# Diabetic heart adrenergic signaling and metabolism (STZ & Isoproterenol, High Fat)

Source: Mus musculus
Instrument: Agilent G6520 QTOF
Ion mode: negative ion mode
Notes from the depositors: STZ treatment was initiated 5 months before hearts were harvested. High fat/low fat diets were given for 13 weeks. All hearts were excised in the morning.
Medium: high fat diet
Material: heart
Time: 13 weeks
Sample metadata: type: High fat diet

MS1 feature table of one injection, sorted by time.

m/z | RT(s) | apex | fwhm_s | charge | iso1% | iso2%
193.111 | 314 | 9.1e2 | 24 | - | - | -
473.161 | 315 | 3.0e3 | 51 | - | - | -
353.325 | 315 | 2.9e3 | 29 | 1 | 28 | -
917.634 | 315 | 1.7e3 | 46 | 1 | 63 | -
646.584 | 315 | 1.2e3 | 52 | - | - | -
183.127 | 315 | 9.5e2 | 24 | - | - | -
225.173 | 315 | 9.2e2 | 18 | - | - | -
850.531 | 315 | 8.8e2 | 26 | - | - | -
761.529 | 316 | 1.3e3 | 4 | - | - | -
301.076 | 317 | 1.5e3 | 41 | - | - | -
832.597 | 317 | 1.5e3 | 38 | - | - | -
823.537 | 317 | 1.3e3 | 37 | - | - | -
120.030 | 317 | 8.8e2 | 31 | - | - | -
169.112 | 318 | 3.2e3 | 29 | - | - | -
1051.026 | 318 | 1.9e3 | 70 | 1 | 39 | -
474.168 | 318 | 1.3e3 | 57 | - | - | -
251.187 | 318 | 1.2e3 | 26 | - | - | -
221.059 | 319 | 1.1e3 | 9 | - | - | -
113.045 | 319 | 1.0e3 | 36 | - | - | -
659.550 | 319 | 8.4e2 | 51 | - | - | -
212.055 | 320 | 1.7e3 | 29 | - | - | -
719.444 | 321 | 1.6e3 | 51 | 1 | 54 | -
833.598 | 321 | 8.9e2 | 47 | - | - | -
937.977 | 321 | 8.9e2 | 11 | - | - | -
938.957 | 321 | 8.8e2 | 138 | - | - | -
769.485 | 322 | 4.0e3 | 19 | 1 | 49 | -
938.601 | 322 | 2.5e3 | 63 | - | - | -
97.021 | 322 | 1.8e3 | 60 | - | - | -
421.206 | 322 | 1.6e3 | 87 | - | - | -
149.036 | 322 | 1.5e3 | 41 | - | - | -
760.464 | 322 | 1.4e3 | 53 | - | - | -
621.576 | 322 | 1.1e3 | 66 | - | - | -
683.565 | 323 | 1.2e3 | 70 | - | - | -
150.032 | 323 | 1.0e3 | 12 | - | - | -
640.517 | 323 | 9.1e2 | 39 | - | - | -
315.237 | 324 | 2.2e3 | 22 | - | - | -
211.990 | 324 | 1.4e3 | 10 | - | - | -
646.585 | 324 | 1.3e3 | 27 | 1 | 52 | -
257.223 | 324 | 1.3e3 | 28 | - | - | -
751.507 | 324 | 1.1e3 | 8 | - | - | -
